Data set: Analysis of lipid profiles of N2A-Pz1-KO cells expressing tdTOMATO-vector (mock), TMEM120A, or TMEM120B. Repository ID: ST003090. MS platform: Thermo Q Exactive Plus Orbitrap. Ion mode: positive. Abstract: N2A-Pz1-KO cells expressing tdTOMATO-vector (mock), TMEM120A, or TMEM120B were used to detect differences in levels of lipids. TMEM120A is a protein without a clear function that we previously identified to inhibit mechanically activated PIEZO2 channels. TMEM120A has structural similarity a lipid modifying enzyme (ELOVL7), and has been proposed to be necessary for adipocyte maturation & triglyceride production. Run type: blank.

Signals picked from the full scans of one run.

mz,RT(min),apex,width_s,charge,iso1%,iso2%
336.2817,8.28,7.9e4,20,-,-,-
302.1800,8.29,6.6e4,11,-,-,-
353.3082,8.31,2.3e5,20,-,-,-
341.0930,8.32,7.7e4,13,-,-,-
301.1766,8.34,3.1e5,16,-,-,-
620.4353,8.34,1.4e5,11,-,-,-
336.3100,8.35,1.6e5,19,-,-,-
393.3755,8.35,8.2e4,13,-,-,-
378.3566,8.36,5.1e5,16,-,-,-
335.2783,8.36,3.9e5,20,-,-,-
621.4389,8.36,7.2e4,9,-,-,-
352.2858,8.36,6.6e4,14,-,-,-
576.4092,8.37,1.7e5,7,-,-,-
308.2787,8.38,2.6e6,20,1,19,-
725.3489,8.38,3.9e5,12,1,41,-
368.2913,8.38,2.3e5,18,-,-,-
392.3723,8.39,2.3e5,19,-,-,-
313.2339,8.40,6.6e5,19,1,22,-
324.2498,8.40,2.0e5,16,-,-,-
379.3600,8.40,1.4e5,15,-,-,-
440.3573,8.40,1.4e5,8,1,30,-
380.3359,8.40,7.7e4,6,-,-,-
446.3105,8.40,7.1e4,4,-,-,-
544.3582,8.40,1.7e5,6,-,-,-
315.1947,8.40,1.5e5,13,1,30,-
401.2557,8.40,1.5e5,11,-,-,-
303.2714,8.40,1.4e5,11,-,-,-
359.3148,8.40,8.4e4,13,-,-,-
577.4128,8.40,8.3e4,5,-,-,-
484.3834,8.40,7.0e4,15,-,-,-
422.2347,8.40,6.3e4,6,-,-,-
337.3133,8.40,6.1e4,10,-,-,-
558.3736,8.41,1.3e5,8,-,-,-
369.2946,8.41,6.0e4,11,-,-,-
358.2007,8.41,5.9e4,5,-,-,-
472.3388,8.42,2.1e5,13,-,-,-
465.3500,8.42,9.8e4,16,-,-,-
516.2072,8.42,7.0e4,6,-,-,-
474.2798,8.43,3.5e5,10,1,37,-
421.2313,8.43,2.7e5,15,-,-,-
444.3073,8.43,1.2e5,13,-,-,-
759.3904,8.43,7.3e4,9,-,-,-
406.1885,8.43,6.2e4,17,-,-,-
500.3698,8.44,2.6e6,16,1,30,-
486.3542,8.44,2.5e6,16,1,25,-
400.2529,8.44,1.4e6,15,-,-,-
435.3135,8.44,8.2e5,17,-,-,-
302.2681,8.44,6.3e5,19,-,-,-
354.2761,8.44,1.9e5,15,-,-,-
381.2550,8.44,1.9e5,15,-,-,-
532.3831,8.44,1.7e5,11,1,35,-
673.4481,8.44,1.3e5,10,-,-,-
364.3407,8.44,1.2e5,3,-,-,-
781.4453,8.44,1.1e5,10,-,-,-
326.3773,8.44,1.1e5,13,-,-,-
460.3256,8.44,9.7e4,11,-,-,-
477.1616,8.44,9.3e4,7,-,-,-
674.4514,8.44,9.0e4,9,-,-,-
657.9925,8.44,6.6e4,19,-,-,-
545.3617,8.44,6.5e4,9,-,-,-
336.2735,8.44,6.0e4,11,-,-,-
374.3046,8.45,1.5e5,19,-,-,-
335.1244,8.45,7.8e4,13,-,-,-
621.3231,8.45,6.4e4,6,-,-,-
405.1850,8.46,2.3e5,11,-,-,-
328.2473,8.46,1.1e5,11,-,-,-
398.3255,8.46,7.0e4,8,-,-,-
355.2237,8.46,6.5e4,12,-,-,-
383.2027,8.46,2.4e7,17,1,21,2
399.2495,8.46,6.9e6,14,-,-,-
399.1769,8.46,8.8e5,16,-,-,-
392.2631,8.46,6.6e5,16,1,23,-
738.4616,8.46,6.5e5,10,1,38,-
313.1426,8.46,3.5e5,16,1,19,-
465.2060,8.46,3.4e5,16,-,-,-
629.4219,8.46,2.2e5,15,1,45,-
352.2473,8.46,1.1e5,22,-,-,-
537.9141,8.46,7.0e4,11,-,-,-
361.2211,8.47,8.5e7,15,1,20,2
378.2477,8.47,5.7e7,16,1,20,2
448.3258,8.47,2.6e7,18,-,-,-
406.2788,8.47,6.0e6,17,1,23,3
743.4168,8.47,5.1e6,11,1,41,11
434.3102,8.47,3.2e6,17,-,-,-
305.1586,8.47,2.1e5,11,-,-,-
475.1613,8.47,1.5e5,14,1,35,-
436.3165,8.47,1.2e5,10,-,-,-
325.2194,8.47,8.2e4,12,-,-,-
502.3761,8.48,1.3e5,11,-,-,-
476.3570,8.48,1.1e5,9,-,-,-
318.2420,8.48,7.4e4,8,-,-,-
361.0023,8.48,7.4e4,8,-,-,-
364.2280,8.49,2.5e5,12,-,-,-
396.3309,8.49,2.0e5,10,-,-,-
331.3390,8.49,1.4e5,8,-,-,-
371.3257,8.49,6.6e4,8,-,-,-
462.3413,8.50,1.8e7,18,1,27,4
449.3291,8.50,6.8e6,18,1,13,2
366.2628,8.50,8.7e5,21,1,23,-
420.2944,8.50,5.2e5,16,1,26,-
